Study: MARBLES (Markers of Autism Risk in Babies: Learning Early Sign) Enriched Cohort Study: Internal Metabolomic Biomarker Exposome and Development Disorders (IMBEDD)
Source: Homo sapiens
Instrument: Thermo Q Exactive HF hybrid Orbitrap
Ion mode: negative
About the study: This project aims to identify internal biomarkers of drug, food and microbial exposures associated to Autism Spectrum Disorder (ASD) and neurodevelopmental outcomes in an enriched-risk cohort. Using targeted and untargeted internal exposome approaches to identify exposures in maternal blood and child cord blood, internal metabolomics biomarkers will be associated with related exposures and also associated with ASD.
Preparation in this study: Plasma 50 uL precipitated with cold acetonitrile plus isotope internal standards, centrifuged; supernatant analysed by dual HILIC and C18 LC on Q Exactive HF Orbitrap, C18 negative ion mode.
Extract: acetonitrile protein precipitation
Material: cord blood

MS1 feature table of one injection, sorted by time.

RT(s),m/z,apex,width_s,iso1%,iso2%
77,438.887,2.4e4,3,-,-
77,120.928,8.6e4,18,-,-
77,334.881,6.6e4,21,-,-
77,300.860,4.5e4,9,-,-
77,494.267,5.9e4,4,-,-
77,456.797,2.6e4,4,-,-
77,330.034,2.4e4,2,-,-
77,117.183,2.3e4,6,-,-
78,172.986,9.5e4,20,-,-
78,196.900,2.4e4,2,-,-
78,468.836,3.3e4,5,-,-
78,204.067,2.8e4,6,-,-
78,118.051,2.7e4,4,-,-
78,290.891,1.1e5,21,-,-
78,142.983,1.0e5,4,-,-
78,468.828,3.4e4,5,-,-
78,314.917,3.3e4,9,-,-
78,264.902,2.8e4,15,-,-
78,96.977,2.7e4,3,-,-
78,241.092,2.7e4,4,-,-
78,94.925,2.5e4,6,-,-
78,493.264,1.8e5,4,-,-
78,274.917,8.0e4,32,-,-
78,326.829,2.3e4,4,-,-
79,264.952,4.3e4,19,-,-
79,391.213,3.5e4,18,-,-
79,384.842,2.9e4,7,-,-
79,117.168,2.8e4,4,-,-
79,183.103,2.6e4,1,-,-
79,90.988,3.2e4,44,-,-
79,408.869,2.6e4,2,-,-
79,165.041,2.4e4,11,-,-
79,359.187,3.0e4,6,-,-
80,117.209,2.2e5,3,-,-
80,224.895,6.9e4,45,-,-
80,249.150,9.1e4,4,-,-
80,117.230,9.1e4,1,-,-
80,117.189,7.5e4,4,-,-
80,340.881,6.1e4,27,-,-
80,241.145,4.0e4,7,-,-
80,224.901,3.0e4,3,-,-
80,155.072,2.4e4,3,-,-
80,395.164,5.2e4,13,-,-
81,195.139,2.4e5,7,-,-
81,117.190,7.4e4,2,-,-
81,117.231,7.2e4,2,-,-
81,209.067,3.8e4,7,-,-
81,96.977,3.6e4,3,-,-
81,185.013,3.4e4,12,-,-
81,117.210,2.1e5,2,-,-
81,196.143,3.6e4,5,-,-
82,178.942,4.3e5,42,-,-
82,141.986,1.6e5,28,-,-
82,117.211,1.8e5,3,-,-
82,344.006,3.0e4,9,-,-
82,419.208,2.6e4,2,-,-
82,120.039,2.4e4,3,-,-
82,318.907,2.2e4,8,-,-
82,117.232,8.5e4,1,-,-
82,117.191,7.7e4,2,-,-
82,117.212,2.1e5,2,-,-
82,437.291,4.0e4,6,-,-
82,104.044,2.6e4,11,-,-
82,411.185,2.4e4,8,-,-
83,117.235,5.6e4,1,-,-
83,117.194,4.1e4,1,-,-
83,468.844,2.8e4,7,-,-
83,245.067,2.4e4,3,-,-
83,117.189,4.6e4,2,-,-
83,264.914,2.5e4,3,-,-
84,108.902,3.1e4,11,-,-
84,274.857,2.4e4,2,-,-
84,243.024,2.3e4,7,-,-
84,180.940,3.4e4,22,-,-
84,223.050,2.4e4,2,-,-
84,221.053,5.3e4,22,-,-
84,210.932,2.7e4,6,-,-
85,246.930,1.3e5,35,-,-
85,215.033,4.7e4,18,-,-
85,265.181,4.1e4,4,-,-
85,226.893,3.2e4,6,-,-
85,232.945,2.8e4,9,-,-
85,240.917,2.5e4,8,-,-
85,213.026,1.9e5,58,-,-
85,775.683,7.6e4,9,-,-
85,168.913,4.4e4,19,-,-
85,384.842,2.9e4,3,-,-
85,362.863,2.4e4,8,-,-
86,117.212,1.6e5,1,-,-
86,132.955,3.1e4,16,-,-
86,117.217,3.0e4,5,-,-
86,167.021,2.5e4,5,-,-
86,164.965,2.4e4,9,-,-
86,117.232,7.7e4,5,-,-
86,340.889,3.3e4,8,-,-
86,245.067,2.2e4,4,-,-
86,142.983,8.7e4,2,-,-
86,117.210,1.2e5,3,-,-
87,435.276,2.3e4,6,-,-
87,117.191,6.4e4,7,-,-
87,117.209,6.0e4,2,-,-
87,352.998,2.2e4,6,-,-
87,300.881,3.9e4,11,-,-
87,232.925,3.2e4,14,-,-
88,230.956,9.2e4,43,-,-
88,117.214,8.2e4,2,-,-
88,356.863,4.3e4,23,-,-
88,141.990,3.9e4,36,-,-
88,117.235,3.5e4,5,-,-
88,154.937,2.5e4,8,-,-
88,136.923,2.2e4,2,-,-
88,117.213,1.7e5,2,-,-
88,117.234,7.3e4,1,-,-
88,117.171,2.3e4,1,-,-
88,94.964,2.2e4,12,-,-
89,145.099,1.6e5,15,-,-
89,200.924,1.2e5,14,-,-
89,183.139,2.4e5,5,-,-
89,449.255,1.1e5,10,29,-
89,117.191,5.8e4,3,-,-
89,117.216,3.6e4,2,-,-
89,117.169,2.9e4,10,-,-
89,117.211,1.8e5,4,-,-
89,555.301,1.4e5,4,-,-
89,447.312,9.2e4,6,-,-
89,229.145,4.2e4,6,-,-
89,223.134,2.9e4,5,-,-
89,112.993,2.6e4,5,-,-
89,164.072,2.2e4,2,-,-
89,117.189,5.3e4,1,-,-
89,117.207,3.9e4,1,-,-
90,152.940,7.1e4,34,-,-
90,268.912,4.2e4,27,-,-
90,169.124,3.0e4,6,-,-
90,117.232,7.6e4,2,-,-
90,175.073,7.1e4,41,-,-
90,277.147,4.1e4,3,-,-
90,184.143,3.6e4,4,-,-
90,174.947,3.5e4,28,-,-
90,256.891,2.7e4,9,-,-
90,169.087,2.3e4,14,-,-
90,257.919,2.3e4,3,-,-
90,218.964,1.6e5,64,-,-
90,117.209,1.1e5,2,-,-
90,142.983,1.1e5,4,-,-
90,117.230,5.4e4,2,-,-
91,556.305,4.9e4,5,-,-
91,134.926,4.7e4,37,-,-
91,91.020,3.0e4,34,-,-
91,448.316,2.6e4,7,-,-
91,241.181,2.4e5,7,17,-
91,493.318,3.2e4,5,-,-
91,291.003,2.5e4,16,-,-
91,324.907,5.4e4,33,-,-
91,527.269,4.4e4,8,-,-
92,117.212,1.6e5,1,-,-
92,142.983,1.0e5,2,-,-
92,117.190,5.7e4,3,-,-
92,445.296,5.3e4,7,-,-
92,163.968,4.3e4,41,-,-
92,140.956,3.9e4,30,-,-
92,92.928,3.1e4,36,-,-
92,468.842,2.5e4,3,-,-
92,200.924,1.2e5,3,-,-
92,302.925,8.1e4,38,-,-
92,117.211,1.5e5,2,-,-
93,120.949,2.4e4,4,-,-
93,171.139,4.1e5,5,10,-
93,313.239,8.8e4,12,-,-
93,217.145,6.6e4,4,-,-
93,117.230,6.5e4,2,-,-
94,141.986,1.6e5,7,-,-
94,117.210,1.7e5,1,-,-
94,154.948,5.2e4,106,-,-
94,446.300,2.5e4,2,-,-
94,117.209,1.4e5,1,-,-
94,388.832,2.4e4,12,-,-
94,117.169,2.4e4,5,-,-
94,164.965,2.3e4,3,-,-
95,142.983,9.6e4,2,-,-
95,179.942,2.7e4,16,-,-
95,218.935,2.2e4,6,-,-
96,117.211,1.2e5,4,-,-
96,117.214,5.9e4,1,-,-
96,316.196,2.2e4,6,-,-
96,279.197,4.2e5,5,-,-
96,160.950,1.6e5,47,-,-
96,222.903,1.2e5,49,-,-
96,117.231,7.4e4,2,-,-
96,117.189,6.9e4,5,-,-
96,192.958,4.1e4,24,-,-
97,468.834,2.8e4,5,-,-
97,493.264,6.2e4,7,34,-
97,282.208,3.2e4,5,-,-
97,286.951,2.2e4,15,-,-
97,280.200,6.8e4,4,-,-
97,278.902,4.1e4,29,-,-
97,142.983,9.0e4,1,-,-
97,269.212,7.2e4,8,-,-
97,199.070,2.4e4,3,-,-
